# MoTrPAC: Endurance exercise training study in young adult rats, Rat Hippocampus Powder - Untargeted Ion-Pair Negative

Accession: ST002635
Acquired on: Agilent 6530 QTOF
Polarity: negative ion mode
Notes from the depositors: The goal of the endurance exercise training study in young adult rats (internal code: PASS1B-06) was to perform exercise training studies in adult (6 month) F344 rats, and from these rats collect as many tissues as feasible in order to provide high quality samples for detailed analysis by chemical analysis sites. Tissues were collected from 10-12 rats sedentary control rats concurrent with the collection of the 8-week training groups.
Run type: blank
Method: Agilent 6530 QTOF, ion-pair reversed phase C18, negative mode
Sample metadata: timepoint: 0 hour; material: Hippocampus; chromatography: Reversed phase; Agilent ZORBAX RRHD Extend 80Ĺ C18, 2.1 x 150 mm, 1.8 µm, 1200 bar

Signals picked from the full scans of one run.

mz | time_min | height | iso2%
847.954 | 16.29 | 8.6e2 | -
382.131 | 16.30 | 1.1e3 | -
352.246 | 16.32 | 1.1e3 | -
590.391 | 16.32 | 8.3e2 | -
351.251 | 16.32 | 7.8e2 | -
749.070 | 16.32 | 7.4e2 | -
354.227 | 16.34 | 9.9e2 | -
757.026 | 16.34 | 8.2e2 | -
969.716 | 16.35 | 1.0e3 | -
728.599 | 16.37 | 1.6e3 | -
495.330 | 16.37 | 8.8e2 | -
913.768 | 16.37 | 8.7e2 | -
884.615 | 16.37 | 8.2e2 | -
393.170 | 16.37 | 7.7e2 | -
391.290 | 16.39 | 1.5e3 | -
869.064 | 16.39 | 7.6e2 | -
492.319 | 16.40 | 2.0e3 | -
506.243 | 16.40 | 1.8e3 | -
495.139 | 16.40 | 1.2e3 | -
1167.697 | 16.40 | 9.7e2 | -
578.389 | 16.40 | 7.4e2 | -
913.580 | 16.42 | 1.4e3 | -
496.311 | 16.44 | 1.2e3 | -
723.962 | 16.44 | 8.2e2 | -
774.870 | 16.45 | 8.3e2 | -
433.332 | 16.45 | 7.7e2 | -
398.924 | 16.47 | 1.4e3 | -
1165.927 | 16.47 | 9.4e2 | -
468.284 | 16.49 | 1.1e3 | -
1089.983 | 16.49 | 8.3e2 | -
706.547 | 16.49 | 8.2e2 | -
767.560 | 16.50 | 7.9e2 | -
937.581 | 16.52 | 1.4e3 | -
954.253 | 16.52 | 1.3e3 | -
919.017 | 16.52 | 9.8e2 | -
62.987 | 16.52 | 9.7e2 | -
354.223 | 16.52 | 8.1e2 | -
801.988 | 16.52 | 7.6e2 | -
783.792 | 16.52 | 7.4e2 | -
637.061 | 16.52 | 7.4e2 | -
396.146 | 16.54 | 2.1e3 | -
269.248 | 16.54 | 2.0e3 | -
559.956 | 16.54 | 1.7e3 | -
783.084 | 16.54 | 1.3e3 | -
417.323 | 16.54 | 1.1e3 | -
570.330 | 16.54 | 8.0e2 | -
658.836 | 16.54 | 7.8e2 | -
900.591 | 16.54 | 7.5e2 | -
341.212 | 16.54 | 7.1e2 | -
805.623 | 16.55 | 1.5e3 | -
685.487 | 16.57 | 1.2e3 | -
743.814 | 16.57 | 8.5e2 | -
862.822 | 16.57 | 8.3e2 | -
407.187 | 16.57 | 8.0e2 | -
771.897 | 16.59 | 7.1e2 | -
763.586 | 16.60 | 2.1e3 | -
748.485 | 16.60 | 1.3e3 | -
799.766 | 16.60 | 1.1e3 | -
807.624 | 16.60 | 9.3e2 | -
716.460 | 16.60 | 9.2e2 | -
459.327 | 16.62 | 1.7e3 | -
522.916 | 16.62 | 8.5e2 | -
572.312 | 16.64 | 1.4e3 | -
647.908 | 16.64 | 1.0e3 | -
346.295 | 16.64 | 1.0e3 | -
847.521 | 16.65 | 1.2e3 | -
969.724 | 16.65 | 9.7e2 | -
932.501 | 16.65 | 7.5e2 | -
429.014 | 16.67 | 1.2e3 | -
470.029 | 16.67 | 8.8e2 | -
689.895 | 16.67 | 8.6e2 | -
641.958 | 16.69 | 1.6e3 | -
747.568 | 16.69 | 1.3e3 | -
807.609 | 16.69 | 9.4e2 | -
997.740 | 16.69 | 9.4e2 | -
313.946 | 16.69 | 8.5e2 | -
352.248 | 16.70 | 9.5e2 | -
738.833 | 16.70 | 8.5e2 | -
834.043 | 16.70 | 8.1e2 | -
228.970 | 16.72 | 7.4e2 | -
800.013 | 16.72 | 7.2e2 | -
844.584 | 16.74 | 1.5e3 | -
741.650 | 16.74 | 9.5e2 | -
1017.472 | 16.75 | 8.6e2 | -
835.520 | 16.75 | 7.7e2 | -
741.638 | 16.77 | 8.9e2 | -
742.649 | 16.77 | 8.3e2 | -
793.568 | 16.77 | 8.2e2 | -
637.061 | 16.77 | 7.3e2 | -
768.925 | 16.79 | 8.9e2 | -
722.960 | 16.79 | 7.8e2 | -
834.051 | 16.79 | 7.5e2 | -
494.327 | 16.80 | 1.4e3 | -
552.085 | 16.80 | 7.3e2 | -
743.811 | 16.80 | 7.2e2 | -
801.995 | 16.82 | 9.8e2 | -
869.064 | 16.82 | 7.3e2 | -
714.790 | 16.82 | 7.1e2 | -
783.085 | 16.84 | 1.0e3 | -
805.566 | 16.84 | 1.0e3 | -
352.245 | 16.84 | 9.7e2 | -
932.495 | 16.84 | 9.0e2 | -
792.579 | 16.85 | 1.2e3 | -
369.301 | 16.85 | 1.1e3 | -
484.277 | 16.87 | 1.6e3 | -
729.592 | 16.87 | 1.5e3 | -
848.578 | 16.87 | 8.7e2 | -
751.542 | 16.87 | 8.3e2 | -
391.003 | 16.87 | 8.0e2 | -
1005.007 | 16.87 | 7.2e2 | -
542.306 | 16.87 | 7.2e2 | -
382.130 | 16.87 | 7.0e2 | -
377.190 | 16.89 | 1.7e3 | -
398.924 | 16.89 | 1.7e3 | -
820.556 | 16.89 | 1.5e3 | -
807.013 | 16.89 | 7.9e2 | -
468.283 | 16.89 | 7.6e2 | -
847.551 | 16.90 | 1.8e3 | -
463.328 | 16.90 | 9.0e2 | -
692.871 | 16.90 | 8.0e2 | -
906.011 | 16.92 | 9.5e2 | -
748.583 | 16.92 | 8.8e2 | -
555.011 | 16.92 | 8.6e2 | -
778.579 | 16.92 | 7.7e2 | -
313.946 | 16.92 | 7.1e2 | -
178.977 | 16.92 | 7.1e2 | -
747.568 | 16.94 | 1.3e3 | -
562.931 | 16.94 | 1.2e3 | -
747.612 | 16.94 | 1.2e3 | -
925.587 | 16.94 | 8.6e2 | -
695.844 | 16.94 | 8.0e2 | -
733.619 | 16.95 | 1.5e3 | -
869.276 | 16.95 | 1.1e3 | -
385.314 | 16.95 | 7.6e2 | -
807.939 | 16.95 | 7.3e2 | -
475.980 | 16.95 | 7.2e2 | -
803.606 | 16.97 | 9.3e2 | -
758.577 | 16.97 | 9.1e2 | -
774.874 | 16.97 | 8.2e2 | -
920.025 | 16.97 | 7.2e2 | -
492.323 | 16.99 | 9.3e2 | -
981.955 | 16.99 | 9.0e2 | -
932.541 | 16.99 | 7.6e2 | -
791.518 | 16.99 | 7.5e2 | -
751.551 | 16.99 | 7.1e2 | -
223.019 | 17.00 | 1.1e3 | -
828.792 | 17.00 | 9.5e2 | -
62.986 | 17.00 | 9.4e2 | -
983.824 | 17.00 | 7.9e2 | -
618.298 | 17.00 | 7.8e2 | -
714.790 | 17.02 | 8.6e2 | -
1160.944 | 17.02 | 7.8e2 | -
617.224 | 17.04 | 2.1e3 | -
561.485 | 17.04 | 1.1e3 | -
782.558 | 17.04 | 1.1e3 | -
753.525 | 17.04 | 9.9e2 | -
558.295 | 17.04 | 7.0e2 | -
985.831 | 17.05 | 2.1e3 | 43
538.197 | 17.05 | 1.8e3 | -
611.278 | 17.05 | 1.7e3 | -
895.770 | 17.05 | 1.6e3 | -
620.200 | 17.05 | 1.6e3 | -
756.498 | 17.05 | 1.5e3 | -
465.175 | 17.05 | 1.4e3 | -
693.278 | 17.05 | 1.1e3 | -
132.924 | 17.05 | 9.8e2 | -
568.314 | 17.05 | 8.5e2 | -
696.253 | 17.05 | 7.4e2 | -
614.250 | 17.07 | 2.1e3 | -
1029.872 | 17.07 | 1.3e3 | 54
759.475 | 17.07 | 9.3e2 | -
699.228 | 17.07 | 9.2e2 | -
702.202 | 17.07 | 8.6e2 | -
838.502 | 17.07 | 7.8e2 | -
912.763 | 17.07 | 7.5e2 | -
955.593 | 17.08 | 1.1e3 | -
1017.485 | 17.08 | 7.7e2 | -
760.478 | 17.08 | 7.6e2 | -
1004.999 | 17.08 | 7.1e2 | -
572.313 | 17.10 | 1.3e3 | -
623.573 | 17.10 | 9.0e2 | -
840.577 | 17.10 | 7.8e2 | -
997.739 | 17.12 | 9.3e2 | -
745.606 | 17.12 | 8.1e2 | -
957.613 | 17.13 | 1.4e3 | 41
715.038 | 17.13 | 9.0e2 | -
703.595 | 17.13 | 8.5e2 | -
979.595 | 17.13 | 7.4e2 | -
309.278 | 17.15 | 1.2e3 | -
399.320 | 17.15 | 9.5e2 | -
788.547 | 17.15 | 8.9e2 | -
714.789 | 17.15 | 7.3e2 | -
570.330 | 17.15 | 7.2e2 | -
820.552 | 17.17 | 1.6e3 | -
383.316 | 17.17 | 9.1e2 | -
313.167 | 17.17 | 8.2e2 | -
860.556 | 17.17 | 7.1e2 | -
746.614 | 17.18 | 2.1e3 | -
1020.595 | 17.18 | 9.5e2 | -
598.518 | 17.18 | 9.0e2 | -
